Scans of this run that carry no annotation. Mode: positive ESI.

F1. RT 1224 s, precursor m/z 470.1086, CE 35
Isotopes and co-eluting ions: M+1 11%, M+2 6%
211.011 27
322.899 25
340.113 53
380.167 14
452.020 999

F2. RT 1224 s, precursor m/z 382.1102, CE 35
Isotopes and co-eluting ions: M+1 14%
130.068 50
177.009 39
236.022 107
251.086 12
253.005 999
289.060 10
307.054 106
313.179 42
313.982 285
363.947 41

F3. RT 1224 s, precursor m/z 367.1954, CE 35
151.134 128
169.123 94
187.023 163
204.136 100
205.170 999
223.190 80
277.321 80
279.832 74
282.802 75
287.191 110
291.072 107
304.220 128
306.862 79
309.258 135
320.940 890
322.091 94
322.840 407
325.200 171
326.066 100
330.137 97
335.182 366
335.946 65
344.025 88
348.287 210
349.239 673
350.794 949
351.947 468
353.253 139

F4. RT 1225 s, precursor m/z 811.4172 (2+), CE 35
308.257 32
456.181 18
555.434 20
665.840 61
666.561 61
671.375 20
679.820 248
680.501 285
681.443 30
722.675 139
727.689 42
736.585 999
737.515 202
787.878 72
788.596 116
789.538 21
793.224 64
794.008 40
801.838 47
994.412 34
995.531 20
1065.535 78
1066.505 28
1164.526 156
1165.576 90
1166.514 15
1221.550 65
1222.558 35

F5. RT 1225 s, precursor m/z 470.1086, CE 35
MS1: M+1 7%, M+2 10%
211.066 22
323.042 23
340.091 44
340.828 11
348.154 12
380.066 32
382.000 41
452.055 999

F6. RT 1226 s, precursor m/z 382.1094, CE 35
130.094 64
150.122 15
177.063 51
235.972 103
252.990 999
279.972 16
288.934 20
306.246 18
307.002 106
312.932 19
314.043 436
363.979 51
364.909 12

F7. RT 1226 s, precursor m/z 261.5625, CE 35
141.164 90
173.101 50
177.117 46
190.208 55
199.080 87
203.067 182
205.119 194
206.007 87
207.161 44
215.143 227
216.160 122
217.139 380
218.170 276
219.937 277
220.885 450
224.935 77
230.835 59
232.971 147
234.020 68
235.168 49
237.933 83
238.840 119
240.950 134
243.136 552
244.118 115
245.952 999
246.992 127
251.966 140

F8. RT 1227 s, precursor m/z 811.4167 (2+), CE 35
308.238 28
456.282 28
666.130 125
667.066 24
671.187 17
679.820 261
680.527 272
722.629 121
723.583 23
727.706 58
728.747 17
736.580 999
737.471 195
788.113 180
789.007 34
793.194 83
794.048 36
801.708 62
994.458 43
995.503 22
1065.471 73
1066.560 42
1164.553 160
1165.548 103
1166.500 39
1221.572 69
1222.608 50
1223.602 18

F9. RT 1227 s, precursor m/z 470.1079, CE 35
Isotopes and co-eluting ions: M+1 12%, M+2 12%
211.053 21
251.081 33
279.992 12
322.817 15
340.036 51
341.019 27
348.115 32
380.003 126
382.001 102
452.044 999

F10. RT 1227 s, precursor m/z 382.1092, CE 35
130.078 46
177.167 45
235.949 94
251.154 13
253.039 999
280.063 13
307.132 81
313.956 537
364.033 61
365.125 11
365.979 10

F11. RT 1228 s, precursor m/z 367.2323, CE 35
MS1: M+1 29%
151.053 117
169.201 87
183.162 53
186.937 248
205.081 999
216.995 36
252.996 36
264.187 38
265.104 78
284.137 40
285.093 41
307.092 55
320.919 287
322.956 143
324.210 39
325.140 85
326.073 67
332.193 40
336.182 42
339.134 104
343.935 89
346.988 56
348.232 49
349.059 310
350.875 642
351.934 485
353.403 108
358.197 205

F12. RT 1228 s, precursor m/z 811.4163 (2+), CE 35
308.218 25
456.230 25
538.378 15
666.052 110
667.008 20
680.076 545
681.035 71
722.600 127
723.572 24
727.634 35
728.510 27
736.608 999
737.526 195
788.112 187
788.879 48
793.214 102
794.160 38
801.747 65
994.448 51
995.495 27
1065.526 75
1066.514 45
1164.556 167
1165.565 109
1166.565 25
1221.578 64
1222.555 47
1223.593 16

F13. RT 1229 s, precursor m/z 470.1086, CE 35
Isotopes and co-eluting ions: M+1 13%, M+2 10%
211.149 17
217.143 18
219.151 50
250.961 84
280.076 18
322.076 10
323.008 24
340.208 60
340.966 74
348.184 176
380.069 701
381.962 106
451.985 999

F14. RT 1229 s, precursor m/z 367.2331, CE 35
151.072 62
169.177 147
175.220 18
187.076 141
187.983 18
205.064 999
246.968 15
277.172 35
279.742 18
286.036 53
295.045 32
302.797 44
307.037 27
308.743 20
320.992 163
322.390 20
323.023 54
324.031 29
334.979 24
338.862 48
340.946 12
345.750 30
349.050 104
350.193 65
350.960 157
351.929 140
352.954 53
357.659 12

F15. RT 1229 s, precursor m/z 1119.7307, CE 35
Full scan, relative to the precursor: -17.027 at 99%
459.080 362
531.964 409
559.456 85
627.327 128
633.496 567
765.463 127
780.300 106
787.935 570
907.256 517
920.064 956
930.007 999
1029.670 265
1065.123 454
1078.051 999
1101.505 748

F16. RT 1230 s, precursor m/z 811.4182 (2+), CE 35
308.168 31
439.112 24
456.091 20
538.294 20
665.823 72
666.477 75
679.822 254
680.529 313
681.495 24
722.333 56
723.062 109
727.750 56
736.598 999
737.511 195
788.141 190
788.960 57
792.829 29
793.570 76
801.578 87
994.436 47
995.451 31
1065.503 69
1066.523 45
1164.510 150
1165.523 91
1166.558 42
1221.540 74
1222.579 52

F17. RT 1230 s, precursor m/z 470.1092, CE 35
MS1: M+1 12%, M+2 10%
176.034 12
211.032 14
217.097 41
219.140 72
251.139 110
322.936 12
340.290 41
340.908 103
348.126 247
380.057 999
381.934 34
451.468 25
452.086 316

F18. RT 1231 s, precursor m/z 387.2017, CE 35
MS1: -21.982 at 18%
207.199 78
225.262 45
315.195 76
329.125 101
338.294 21
339.021 142
339.992 164
341.053 23
342.330 11
349.427 12
350.970 980
352.988 82
354.004 953
355.105 80
355.891 571
356.818 38
357.757 30
368.192 137
368.841 810
370.179 25
371.416 442
372.028 999
372.995 29
373.772 26

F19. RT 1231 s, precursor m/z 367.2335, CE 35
151.106 46
169.127 93
175.208 26
185.076 24
187.112 122
205.105 999
261.276 24
275.019 17
286.023 25
304.115 22
319.024 17
320.119 51
320.889 138
322.003 41
323.061 52
324.156 34
326.033 60
336.203 45
338.973 80
341.913 35
345.381 22
347.237 19
349.003 226
350.807 286
351.873 182
353.122 110
358.406 67
359.023 36

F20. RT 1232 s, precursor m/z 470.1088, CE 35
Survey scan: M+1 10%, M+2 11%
211.180 11
217.162 41
219.202 77
251.085 119
340.933 128
348.182 219
380.039 999
395.002 11
452.062 169

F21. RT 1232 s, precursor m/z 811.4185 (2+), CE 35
308.247 44
538.259 33
666.088 185
667.133 45
680.096 954
680.963 137
722.451 135
723.090 109
727.514 51
728.289 42
736.303 893
737.032 999
738.011 61
788.161 355
789.156 77
793.123 91
793.939 77
801.805 82
994.556 66
995.519 37
1065.462 104
1066.534 87
1067.540 32
1164.561 236
1165.556 213
1166.687 44
1221.519 83
1222.597 74

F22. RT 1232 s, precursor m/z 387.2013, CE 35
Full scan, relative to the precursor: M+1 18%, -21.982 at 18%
207.185 147
225.030 42
315.204 105
329.180 83
338.252 17
339.057 96
340.004 104
340.938 20
341.667 10
342.905 13
346.005 20
350.106 33
350.961 689
352.853 65
353.948 726
355.032 69
355.939 435
356.969 38
358.097 11
368.823 748
369.793 19
371.040 172
371.937 999
372.966 33

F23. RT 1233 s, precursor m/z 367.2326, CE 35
204.129 141
205.081 999
233.254 62
261.240 63
286.268 115
294.764 58
305.209 109
308.954 64
310.670 74
318.946 89
320.979 386
322.031 74
323.003 83
325.190 90
326.064 75
331.219 55
332.014 60
337.264 53
338.848 92
339.754 61
341.030 55
347.268 116
349.100 418
350.229 101
351.037 660
351.892 271
352.851 112
358.977 128

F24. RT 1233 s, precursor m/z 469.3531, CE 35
216.931 77
219.113 135
251.102 172
307.146 105
337.064 78
340.877 176
348.102 268
353.071 147
363.020 190
377.090 529
379.164 70
380.176 999
381.030 96
393.048 73
409.007 107
411.418 66
423.088 235
424.097 78
425.035 565
427.917 84
439.097 125
444.998 79
447.231 118
450.913 360
452.980 123
453.881 105
454.886 87
461.485 105

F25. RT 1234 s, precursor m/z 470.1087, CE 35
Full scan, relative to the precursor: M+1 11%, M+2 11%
176.016 13
217.093 38
219.154 82
251.068 110
341.069 101
348.115 213
380.038 999
395.074 11
452.034 107

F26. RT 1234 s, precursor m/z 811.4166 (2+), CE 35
308.147 46
456.226 33
555.362 29
666.082 166
667.051 30
671.907 28
680.087 805
681.007 163
722.619 201
723.547 65
728.091 81
736.309 868
737.094 999
787.829 147
788.606 162
793.161 98
793.993 51
801.342 37
802.080 97
994.470 66
995.440 34
1065.426 141
1066.469 66
1164.532 250
1165.563 164
1166.571 47
1221.566 108
1222.597 77

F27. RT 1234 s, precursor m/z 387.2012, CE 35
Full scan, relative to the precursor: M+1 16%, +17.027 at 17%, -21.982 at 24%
189.198 10
207.162 89
225.198 37
315.201 95
329.199 67
337.972 19
339.023 167
340.025 136
341.041 20
343.115 18
350.087 48
351.095 712
352.968 98
353.957 790
355.793 516
356.854 38
357.799 18
368.208 109
368.860 710
371.145 221
371.957 999
373.011 27
373.683 28

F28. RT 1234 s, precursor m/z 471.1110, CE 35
176.064 10
217.198 26
218.192 28
219.142 56
220.159 36
251.051 66
251.994 63
340.823 42
341.958 102
348.066 60
349.147 198
380.118 259
381.116 999
453.006 73

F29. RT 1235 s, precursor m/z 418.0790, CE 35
216.018 304
237.185 181
247.209 160
251.032 230
273.843 130
287.143 310
301.911 254
309.366 115
325.269 164
330.025 375
343.041 216
344.344 141
345.833 512
352.107 312
358.051 96
372.176 731
374.080 169
375.358 211
377.311 120
380.682 131
385.367 154
389.422 137
390.140 107
394.679 130
399.221 393
399.978 999
402.048 451
403.137 787

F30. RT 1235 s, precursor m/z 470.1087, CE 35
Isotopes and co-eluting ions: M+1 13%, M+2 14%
217.096 35
219.165 72
251.095 92
341.063 80
348.060 228
380.072 999
451.996 116

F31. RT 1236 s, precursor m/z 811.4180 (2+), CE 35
308.137 25
456.325 23
666.066 128
667.039 32
680.066 457
680.966 84
722.628 119
723.541 32
727.604 28
728.465 29
736.574 999
737.512 173
780.320 19
787.850 113
788.609 128
793.172 50
794.036 51
801.734 69
994.531 50
995.552 19
1065.492 71
1066.493 35
1164.590 153
1165.560 85
1166.719 28
1221.536 53
1222.591 51
1223.671 25

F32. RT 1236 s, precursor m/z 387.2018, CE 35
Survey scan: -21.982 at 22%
207.088 29
225.168 16
315.240 30
329.175 40
338.175 19
338.937 105
339.945 132
341.042 13
350.043 50
350.941 664
353.014 74
354.029 707
355.181 59
355.973 408
357.070 30
357.814 13
367.424 13
368.800 710
370.957 173
371.888 999
372.844 37
373.719 21

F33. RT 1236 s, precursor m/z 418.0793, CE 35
123.160 113
177.120 88
216.166 289
217.176 400
237.250 200
246.982 206
286.360 189
328.032 275
331.899 110
337.156 98
343.281 123
346.006 121
360.141 134
367.760 361
371.157 577
372.149 274
374.044 681
377.315 147
385.181 160
386.368 141
387.962 235
390.341 242
395.208 109
399.321 906
400.051 999
401.256 174
403.097 576
406.457 236

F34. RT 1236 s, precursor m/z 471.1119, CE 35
176.138 12
217.034 28
219.126 56
220.028 46
251.151 69
252.189 76
340.885 60
341.903 87
348.112 68
349.244 257
380.133 339
381.157 999
453.038 148

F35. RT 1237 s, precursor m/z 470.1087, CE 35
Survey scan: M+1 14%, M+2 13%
217.146 38
219.108 73
251.012 110
340.345 24
341.005 88
348.105 243
380.067 999
452.064 210

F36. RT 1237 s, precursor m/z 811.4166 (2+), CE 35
308.209 20
439.327 19
456.229 23
538.308 17
666.080 151
680.057 499
680.998 120
722.606 124
723.522 23
727.580 44
728.340 22
736.615 999
737.484 164
788.132 172
789.120 56
792.796 30
793.539 79
794.655 28
801.652 70
994.398 30
1065.499 66
1066.537 36
1164.545 161
1165.662 105
1166.695 25
1221.589 65
1222.599 44
1223.647 20

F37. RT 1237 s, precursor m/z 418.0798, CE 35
160.088 129
173.141 200
174.145 169
216.234 486
217.227 999
247.059 666
260.069 172
262.240 173
276.136 246
286.129 290
297.142 418
303.914 245
313.153 179
331.202 284
345.415 189
355.273 126
360.407 130
371.807 926
374.169 546
376.034 251
377.078 480
384.864 240
388.012 348
394.654 251
399.140 859
400.004 693
402.751 791
408.872 338

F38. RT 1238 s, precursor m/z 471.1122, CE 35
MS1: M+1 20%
217.142 24
218.092 19
219.128 68
220.182 59
251.033 64
252.056 71
340.204 15
340.964 47
341.943 120
348.067 59
349.218 180
380.056 237
381.062 999
396.098 12
453.010 305

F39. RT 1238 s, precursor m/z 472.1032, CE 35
178.050 16
211.021 10
217.117 40
219.077 132
220.222 12
221.170 33
250.982 80
252.053 34
253.023 93
324.980 11
340.026 13
340.881 28
342.107 79
343.032 147
348.177 255
349.184 47
350.077 134
380.122 506
381.166 274
382.127 999
453.417 161
454.054 453
462.419 14

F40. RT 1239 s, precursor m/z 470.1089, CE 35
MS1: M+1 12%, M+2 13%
211.051 16
217.118 47
219.087 77
251.101 118
323.010 15
340.320 49
341.034 97
348.163 225
380.055 999
451.982 719

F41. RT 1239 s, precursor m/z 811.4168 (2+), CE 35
308.237 24
456.178 22
538.357 17
666.071 123
666.997 25
671.560 17
680.062 484
680.989 97
722.397 75
723.104 77
727.688 45
728.659 17
736.584 999
737.503 174
788.148 205
789.073 30
793.362 61
794.163 24
801.697 64
994.432 39
995.441 20
1065.543 85
1066.592 37
1164.530 170
1165.582 106
1166.596 34
1221.574 66
1222.562 42

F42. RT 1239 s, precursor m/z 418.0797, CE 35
208.209 113
216.165 896
217.145 552
233.269 194
247.229 381
257.207 128
261.028 174
291.324 145
297.313 180
333.962 258
335.218 96
340.200 100
343.016 109
362.971 103
371.010 566
371.985 571
373.274 350
374.308 263
376.283 464
385.308 245
386.367 301
393.708 122
395.119 183
399.048 774
400.224 999
401.695 262
402.709 253
409.132 183

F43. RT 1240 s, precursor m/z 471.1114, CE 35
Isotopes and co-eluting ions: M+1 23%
217.155 21
218.093 21
219.149 53
220.169 51
251.148 66
252.079 56
323.205 12
323.953 17
340.314 14
340.991 63
341.945 86
348.101 75
349.222 192
380.027 316
381.059 796
452.985 999
455.091 10
461.981 11

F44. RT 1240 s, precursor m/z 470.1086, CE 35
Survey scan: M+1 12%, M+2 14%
211.097 14
217.158 23
219.127 39
251.118 69
322.904 25
340.257 43
340.928 54
348.117 111
380.062 543
451.958 999

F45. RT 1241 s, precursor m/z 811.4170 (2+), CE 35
308.176 26
439.215 20
666.066 117
666.926 20
679.889 304
680.563 262
681.461 32
722.367 60
723.029 81
727.701 44
736.572 999
737.481 197
780.287 20
788.062 197
789.119 41
792.772 24
793.637 73
801.685 72
994.347 37
995.508 25
1065.507 72
1066.565 42
1067.602 18
1164.569 169
1165.583 89
1166.562 24
1221.564 54
1222.611 46

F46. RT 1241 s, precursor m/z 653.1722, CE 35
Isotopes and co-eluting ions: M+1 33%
287.121 872
329.096 15
365.224 11
431.099 24
449.031 999
491.010 66
607.170 11
635.185 12

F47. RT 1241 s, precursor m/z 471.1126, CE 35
210.968 11
217.146 25
219.086 33
220.036 26
251.047 42
252.162 47
323.010 10
323.954 12
340.262 14
341.096 38
341.935 56
348.163 35
349.212 129
380.091 155
381.169 518
453.087 999

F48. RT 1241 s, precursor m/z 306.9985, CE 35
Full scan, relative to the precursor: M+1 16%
196.980 107
202.158 162
227.059 148
229.096 77
231.272 110
235.148 80
237.128 100
254.766 78
259.123 77
260.192 103
260.978 391
263.085 394
264.063 124
265.023 373
266.031 999
275.860 92
279.017 688
279.973 465
281.148 99
282.994 149
284.063 78
286.853 103
288.286 627
289.111 825
290.922 128
292.107 328
296.844 96
297.791 148

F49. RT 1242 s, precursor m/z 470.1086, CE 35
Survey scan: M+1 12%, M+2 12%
217.063 12
219.017 45
251.086 58
322.928 20
340.082 27
340.885 76
348.125 99
380.080 485
451.971 999

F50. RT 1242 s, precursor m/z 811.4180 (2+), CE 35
308.197 26
456.314 20
538.268 22
666.099 139
666.884 28
679.848 299
680.563 264
681.409 29
722.686 137
723.554 30
727.525 21
728.169 39
736.590 999
737.568 189
788.043 164
789.034 53
793.204 68
794.077 38
801.726 58
994.426 35
1065.453 70
1066.569 38
1164.553 187
1165.524 91
1166.539 37
1221.554 67
1222.593 45
1223.554 21

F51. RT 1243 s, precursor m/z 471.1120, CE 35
217.178 34
218.087 15
219.177 72
220.096 66
251.106 97
252.183 51
323.872 11
340.832 64
341.982 128
348.117 74
349.202 183
380.122 365
381.084 895
452.363 100
453.071 999

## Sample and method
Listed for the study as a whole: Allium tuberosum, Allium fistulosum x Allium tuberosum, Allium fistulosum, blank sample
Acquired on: LTQ-FT (Thermo Fisher Scientific)
Sample: organism: Allium fistulosum; cultivar: Nissatonegi; tissue: leaf
Project: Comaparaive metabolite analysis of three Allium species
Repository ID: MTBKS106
